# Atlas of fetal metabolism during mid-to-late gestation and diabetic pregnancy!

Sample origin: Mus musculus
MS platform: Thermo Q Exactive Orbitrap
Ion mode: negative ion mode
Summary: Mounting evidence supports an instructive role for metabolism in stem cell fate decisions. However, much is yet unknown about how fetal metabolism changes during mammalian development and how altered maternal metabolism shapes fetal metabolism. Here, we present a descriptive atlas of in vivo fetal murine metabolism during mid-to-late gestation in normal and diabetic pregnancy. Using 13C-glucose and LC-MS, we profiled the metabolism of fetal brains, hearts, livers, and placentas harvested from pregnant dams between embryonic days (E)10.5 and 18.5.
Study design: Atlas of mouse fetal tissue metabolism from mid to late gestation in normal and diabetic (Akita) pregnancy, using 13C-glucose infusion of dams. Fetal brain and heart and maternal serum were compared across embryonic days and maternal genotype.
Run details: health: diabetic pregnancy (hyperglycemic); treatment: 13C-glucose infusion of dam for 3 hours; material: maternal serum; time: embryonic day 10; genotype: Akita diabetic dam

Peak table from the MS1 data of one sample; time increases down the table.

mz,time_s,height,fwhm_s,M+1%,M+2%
198.9259,627,4.2e4,14,-,-
367.0086,627,4.1e4,37,-,-
217.9075,627,4.0e4,17,-,-
184.9881,627,3.9e4,27,-,-
182.9789,627,3.9e4,47,-,-
218.9116,627,3.8e4,20,-,-
525.9609,627,3.8e4,14,-,-
352.8696,627,3.6e4,17,-,-
412.8519,627,3.6e4,17,-,-
374.8411,627,3.6e4,14,-,-
182.9736,627,3.2e4,370,-,-
182.9456,627,3.2e4,30,-,-
316.8797,627,3.1e4,14,-,-
368.0072,627,3.1e4,33,-,-
374.8515,627,2.8e4,17,-,-
94.9913,627,2.4e4,34,-,-
175.9358,627,2.3e4,17,-,-
726.9139,627,2.3e4,14,-,-
197.9212,627,2.3e4,14,-,-
472.8181,627,2.1e4,14,-,-
256.8891,627,2.1e4,14,-,-
358.8662,627,2.1e4,14,-,-
272.9038,627,1.9e4,14,-,-
336.8573,631,5.2e5,20,3,12
96.9489,631,2.5e5,13,-,-
96.9842,631,1.8e5,17,-,-
96.9336,631,1.7e5,13,-,-
194.9991,631,1.7e5,17,-,-
194.8551,631,1.5e5,17,-,-
96.9614,631,1.4e5,13,-,-
184.9336,631,3.6e4,101,-,-
315.8745,631,3.0e4,14,-,-
576.7545,631,2.6e4,17,-,-
354.8278,631,1.6e4,14,-,-
180.0652,631,1.5e4,188,-,-
118.9404,634,4.8e5,27,-,-
130.0210,634,2.7e5,17,-,-
194.9348,634,1.9e5,13,-,-
176.0178,634,1.6e5,24,20,-
308.0467,634,1.5e5,30,-,-
238.8901,634,1.1e5,27,-,-
131.0243,634,9.9e4,20,-,-
336.8668,634,5.9e4,24,-,-
134.9143,634,5.0e4,27,-,-
442.0150,634,4.8e4,20,-,-
427.9939,634,4.4e4,20,-,-
394.9652,634,4.3e4,20,-,-
314.8845,634,4.2e4,24,-,-
218.9428,634,4.0e4,23,-,-
358.8388,634,3.0e4,17,-,-
102.0625,634,2.9e4,384,-,-
474.9214,634,2.6e4,13,-,-
254.8642,634,2.0e4,20,-,-
320.8816,634,1.8e4,17,-,-
288.9859,638,4.9e5,17,21,13
85.0278,638,1.8e5,30,-,-
158.9328,638,1.3e5,17,-,-
182.9875,638,1.1e5,62,-,-
258.9906,638,8.7e4,27,-,-
238.8993,638,5.2e4,10,-,-
172.9479,638,2.9e4,13,-,-
89.0412,638,2.4e4,384,-,-
310.9677,641,4.3e5,17,23,-
113.0135,641,9.6e4,13,-,-
86.0311,641,3.1e4,20,-,-
326.9415,641,2.6e4,14,-,-
113.0228,641,2.1e4,374,-,-
128.0701,641,1.8e4,55,-,-
191.0888,644,5.0e5,14,23,13
191.0448,644,4.2e5,17,-,-
87.0070,644,3.3e5,10,-,-
190.9492,644,2.4e5,24,-,-
372.9688,644,2.0e5,24,27,12
191.0370,644,1.2e5,14,-,-
182.9342,644,1.1e5,41,-,-
191.9908,644,1.1e5,14,-,-
183.0291,644,1.1e5,51,-,-
191.0010,644,1.0e5,14,-,-
185.1103,644,9.7e4,413,-,-
190.9965,644,7.2e4,17,-,-
371.9729,644,5.6e4,20,-,-
389.0595,644,4.4e4,24,-,-
374.9578,644,3.2e4,20,-,-
103.0133,644,2.9e4,387,-,-
483.1077,644,2.7e4,14,-,-
142.0493,644,2.3e4,384,-,-
130.9970,644,1.8e4,14,-,-
370.9434,644,1.6e4,31,-,-
407.0334,648,4.3e5,14,-,-
294.9920,648,3.6e5,20,25,13
112.0104,648,3.5e5,20,-,-
264.9509,648,2.4e5,27,15,10
408.0368,648,2.0e5,14,35,-
113.0138,648,1.6e5,13,-,-
192.0496,648,1.6e5,17,-,-
619.0349,648,1.4e5,14,-,-
427.0083,648,1.3e5,17,43,29
503.0033,648,1.2e5,17,45,-
421.0008,648,1.2e5,17,43,28
192.0307,648,1.1e5,17,-,-
620.0378,648,9.7e4,14,54,-
217.0143,648,9.4e4,20,24,-
293.9961,648,9.3e4,20,-,-
192.0124,648,8.6e4,17,-,-
228.9741,648,8.0e4,27,24,-
267.9610,648,7.8e4,27,-,-
402.1056,648,7.2e4,17,26,-
147.0282,648,6.4e4,20,-,-
114.0171,648,6.1e4,20,-,-
88.0104,648,6.0e4,10,-,-
330.9511,648,4.5e4,20,-,-
507.1551,648,4.4e4,20,-,-
505.0097,648,4.2e4,14,-,-
250.9853,648,4.0e4,17,-,-
616.1133,648,3.9e4,17,42,-
312.9413,648,3.6e4,20,-,-
450.9459,648,3.6e4,20,-,-
425.0015,648,3.5e4,14,-,-
216.0103,648,3.3e4,24,-,-
232.9867,648,3.1e4,21,-,-
500.0821,648,2.9e4,13,-,-
526.9483,648,2.8e4,14,-,-
619.9890,648,2.6e4,17,-,-
478.9586,648,2.4e4,13,-,-
205.1584,648,2.4e4,106,-,-
298.0020,648,2.3e4,14,-,-
182.9266,648,2.2e4,37,-,-
288.9952,648,2.1e4,24,-,-
622.9593,648,2.1e4,14,-,-
603.0660,648,2.1e4,17,-,-
338.9870,648,2.0e4,24,-,-
154.9969,648,2.0e4,24,-,-
230.9850,648,1.9e4,134,-,-
510.0013,648,1.9e4,34,-,-
88.0024,648,1.5e4,323,-,-
190.9465,651,4.0e5,13,22,12
191.0864,651,3.8e5,24,-,-
175.0233,651,1.7e5,17,-,-
182.8952,651,8.3e4,45,-,-
183.0264,651,8.2e4,41,-,-
524.9855,651,7.8e4,17,37,-
505.0907,651,5.8e4,24,32,-
169.0105,651,4.8e4,27,-,-
408.9547,651,4.1e4,24,-,-
95.0046,651,3.1e4,17,-,-
185.0253,651,2.9e4,42,-,-
442.9822,651,2.9e4,17,-,-
526.9914,651,2.5e4,13,-,-
381.2014,651,1.9e4,168,-,-
110.9760,651,1.7e4,14,-,-
310.9772,655,2.0e5,34,22,12
234.9823,655,1.9e5,38,22,11
189.1233,655,1.4e5,21,-,-
91.0205,655,6.1e4,407,-,-
101.0228,655,5.4e4,397,-,-
424.0879,655,4.6e4,34,30,-
250.9562,655,3.9e4,38,-,-
448.9899,655,3.3e4,24,-,-
184.9513,655,3.0e4,370,-,-
111.0184,655,2.0e4,377,-,-
449.9947,655,1.8e4,49,-,-
332.9588,658,8.2e4,38,24,12
211.1050,658,2.8e4,14,-,-
354.9409,658,1.9e4,45,-,-
430.9360,658,1.8e4,21,-,-
348.9328,658,1.8e4,34,-,-
131.0810,662,2.2e5,21,7,4
251.0403,662,6.9e4,21,-,-
274.9752,662,4.1e4,38,-,-
101.0592,665,3.7e5,240,-,-
306.0754,665,8.2e4,188,-,-
273.0222,665,2.6e4,17,-,-
286.9327,665,2.5e4,63,-,-
411.0409,665,2.3e4,39,-,-
182.9368,668,1.3e5,101,-,-
313.0640,668,8.1e4,53,-,-
185.0275,668,3.8e4,87,-,-
254.9120,668,1.8e4,60,-,-
182.9973,672,4.2e4,42,-,-
182.9797,672,3.2e4,39,-,-
341.0985,672,1.7e4,17,-,-
174.9454,675,1.2e5,97,-,-
521.9808,675,8.6e4,21,12,-
187.1189,675,2.9e4,25,-,-
335.0457,675,2.7e4,84,-,-
543.9627,675,2.1e4,21,-,-
216.9270,679,6.3e4,87,-,-
386.0323,679,2.7e4,25,-,-
214.9383,679,2.0e4,53,-,-
402.1586,679,1.6e4,35,-,-
159.1123,683,1.7e5,25,8,-
279.0715,683,8.4e4,21,-,-
199.1048,683,5.9e4,25,-,-
301.0534,683,3.5e4,25,-,-
265.0771,683,3.3e4,21,-,-
305.0693,683,2.9e4,18,-,-
371.0407,683,1.8e4,18,-,-
261.0064,683,1.6e4,21,-,-
182.9558,686,9.0e4,60,-,-
308.0562,686,7.0e4,97,-,-
243.0949,686,4.1e4,21,-,-
162.8918,686,3.8e4,28,-,-
184.8945,686,2.8e4,35,-,-
160.8910,686,2.7e4,28,-,-
159.8923,686,2.5e4,28,-,-
242.8715,686,2.4e4,28,-,-
156.8933,686,2.0e4,32,-,-
198.9161,686,1.9e4,73,-,-
164.8938,686,1.7e4,25,-,-
94.9550,686,1.7e4,52,-,-
341.0456,686,1.7e4,18,-,-
240.8695,690,7.0e4,28,-,-
182.9302,690,4.9e4,49,-,-
238.8688,690,4.8e4,28,-,-
237.8699,690,4.5e4,25,-,-
234.8708,690,3.6e4,28,-,-
239.8702,690,2.3e4,28,-,-
236.8689,690,2.1e4,25,-,-
274.9053,690,1.6e4,53,-,-
161.8924,690,1.5e4,25,-,-
118.9499,693,1.1e5,63,-,-
248.0222,693,5.5e4,21,-,-
134.9715,693,3.9e4,53,-,-
204.0318,693,1.7e4,21,-,-
134.9238,693,1.7e4,67,-,-
224.9144,697,8.7e4,49,-,-
194.9388,697,3.7e4,56,-,-
180.9507,697,2.9e4,63,-,-
294.9028,697,2.5e4,46,-,-
260.8912,697,2.3e4,53,-,-
307.9939,697,2.2e4,49,-,-
310.8764,697,1.6e4,39,-,-
351.0105,697,1.6e4,56,-,-
158.9424,700,1.3e5,60,-,-
196.9274,700,5.0e4,60,-,-
244.9046,700,3.4e4,49,-,-
264.9073,700,3.3e4,46,-,-
290.0281,700,3.3e4,50,-,-
236.9202,700,2.8e4,53,-,-
238.9092,700,2.3e4,49,-,-
398.8711,700,1.6e4,32,-,-
258.9023,700,1.6e4,49,-,-
188.9378,704,1.7e5,53,-,-
228.9306,704,8.9e4,46,-,-
204.9118,704,8.1e4,53,-,-
206.9485,704,6.4e4,53,-,-
136.9605,704,6.3e4,63,-,-
286.0119,704,3.5e4,63,-,-
314.8851,704,3.5e4,49,-,-
174.9163,704,3.0e4,53,-,-
254.9180,704,2.7e4,53,-,-
312.0098,704,2.7e4,49,-,-
240.8886,704,2.7e4,49,-,-
162.9588,704,2.7e4,32,-,-
260.9279,704,2.4e4,32,-,-
272.0176,704,2.3e4,56,-,-
300.9017,704,2.2e4,43,-,-
358.8777,704,2.1e4,35,-,-
360.8863,704,1.8e4,32,-,-
167.9426,704,1.6e4,57,-,-
182.8968,707,9.2e4,18,-,-
320.8941,707,5.1e4,32,17,-
394.0762,707,3.3e4,25,-,-
184.8928,707,3.1e4,144,-,-
360.8675,707,1.8e4,56,-,-
400.8594,707,1.6e4,32,-,-
171.9586,707,1.6e4,53,-,-
378.8779,707,1.6e4,39,-,-
138.9089,711,1.6e4,48,-,-
178.9018,711,1.6e4,35,-,-
182.9340,714,8.6e4,14,-,-
357.0257,714,3.3e4,38,-,-
153.0653,714,2.5e4,31,-,-
287.0379,718,8.0e4,34,-,-
94.9914,718,7.6e4,84,-,-
327.0302,718,2.7e4,21,-,-
303.0117,718,1.8e4,31,-,-
338.8853,718,1.7e4,97,-,-
291.0541,721,9.2e4,34,-,-
455.1251,721,3.7e4,27,-,-
246.9906,721,3.1e4,28,-,-
305.0615,721,2.9e4,38,-,-
182.9276,721,2.8e4,80,-,-
182.9814,721,2.5e4,28,-,-
307.0278,721,2.4e4,31,-,-
351.0185,721,1.6e4,27,-,-
269.0722,725,9.5e4,27,-,-
267.0355,725,4.8e4,27,-,-
385.0147,725,3.9e4,31,-,-
591.1221,725,2.4e4,14,-,-
374.1327,725,1.8e4,27,-,-
184.9681,725,1.8e4,14,-,-
574.0684,725,1.7e4,27,-,-
459.1407,725,1.6e4,24,-,-
145.1215,725,1.6e4,127,-,-
265.0561,728,5.0e5,27,7,-
319.0621,728,4.3e5,24,-,-
237.1232,728,3.3e5,381,13,-
229.0793,728,2.8e5,27,9,-
169.0967,728,2.5e5,55,10,-
251.0614,728,1.5e5,27,8,-
353.1768,728,1.5e5,20,13,-
433.1428,728,1.4e5,20,12,-
241.0850,728,1.2e5,24,-,-
291.2028,728,1.1e5,14,-,-
243.0740,728,9.6e4,20,-,-
419.1484,728,8.3e4,24,17,-
345.0583,728,7.4e4,24,-,-
334.1405,728,7.1e4,27,-,-
146.0938,728,6.8e4,17,-,-
117.9271,728,6.5e4,55,-,-
397.1664,728,6.5e4,20,-,-
351.1815,728,5.8e4,20,-,-
356.1846,728,5.8e4,20,-,-
427.0065,728,5.7e4,31,-,-
481.2710,728,5.2e4,17,-,-
281.0299,728,5.1e4,24,-,-
329.1583,728,4.5e4,20,-,-
245.0534,728,4.4e4,24,-,-
278.9195,728,4.2e4,72,-,-
423.0356,728,4.2e4,20,-,-
154.0605,728,3.8e4,34,-,-
293.1748,728,3.3e4,363,-,-
199.0683,728,3.3e4,24,-,-
182.9785,728,3.3e4,37,-,-
476.1430,728,3.3e4,24,-,-
201.0633,728,3.2e4,20,-,-
413.1392,728,2.7e4,20,-,-
245.0223,728,2.7e4,24,-,-
435.1220,728,2.7e4,20,-,-
601.2298,728,2.6e4,17,-,-
479.2757,728,2.6e4,14,-,-
449.1169,728,2.6e4,20,-,-
190.9893,728,2.5e4,31,-,-
321.0582,728,2.5e4,24,-,-
327.0481,728,2.5e4,24,-,-
165.0628,728,2.5e4,27,-,-
325.1604,728,2.2e4,20,-,-
524.9830,728,2.2e4,27,-,-
369.1507,728,2.2e4,20,-,-
417.1531,728,2.2e4,24,-,-
251.9617,728,2.1e4,49,-,-
143.0809,728,2.1e4,27,-,-
285.0150,728,2.1e4,17,-,-
181.0575,728,2.0e4,20,-,-
615.0928,728,2.0e4,20,-,-
344.0618,728,1.9e4,20,-,-
521.2633,728,1.9e4,14,-,-
397.0388,728,1.9e4,20,-,-
425.0243,728,1.8e4,20,-,-
475.1333,728,1.7e4,24,-,-
587.2346,728,1.7e4,17,-,-
118.9253,728,1.7e4,61,-,-
196.8931,728,1.6e4,41,-,-
595.0929,728,1.6e4,17,-,-
194.9044,731,2.9e5,89,-,-
182.9558,731,1.0e5,44,-,-
182.9543,731,9.1e4,141,-,-
183.0273,731,9.1e4,45,-,-
145.1147,731,7.6e4,27,-,-
223.0867,731,5.4e4,34,-,-
195.9044,731,4.8e4,82,-,-
115.9191,731,4.1e4,24,-,-
320.0613,731,3.9e4,30,-,-
182.9453,731,3.5e4,37,-,-
145.0845,731,3.3e4,24,-,-
343.0328,731,3.2e4,31,-,-
447.0062,731,3.2e4,27,-,-
445.0172,731,3.0e4,27,-,-
349.0299,731,3.0e4,31,-,-
184.9528,731,2.6e4,117,-,-
118.0493,731,2.5e4,296,-,-
457.0181,731,2.5e4,27,-,-
389.0223,731,2.4e4,31,-,-
301.0642,731,2.4e4,31,-,-
114.9325,731,2.3e4,68,-,-
367.0401,731,1.9e4,24,-,-
504.9840,731,1.8e4,27,-,-
188.0916,731,1.8e4,229,-,-
191.0092,731,1.7e4,96,-,-
192.9101,731,1.5e4,85,-,-
191.0266,735,1.7e4,24,-,-
379.0411,735,1.6e4,31,-,-
182.9875,738,9.5e4,31,-,-
356.8966,738,2.8e4,191,-,-
466.9989,738,2.8e4,38,-,-
94.9689,738,2.1e4,142,-,-
448.9882,738,1.6e4,31,-,-
260.9090,742,2.1e4,149,-,-
260.9169,742,1.7e4,145,-,-
363.1725,745,1.9e4,20,-,-
341.1903,748,9.5e4,24,-,-
182.8984,752,1.1e5,27,-,-
190.9487,752,1.8e4,83,-,-
173.0437,755,5.7e4,17,-,-
451.0416,755,5.1e4,27,-,-
455.0128,755,4.1e4,34,27,-
173.1104,755,3.8e4,23,-,-
184.9862,755,3.7e4,44,-,-
377.0358,755,2.9e4,30,-,-
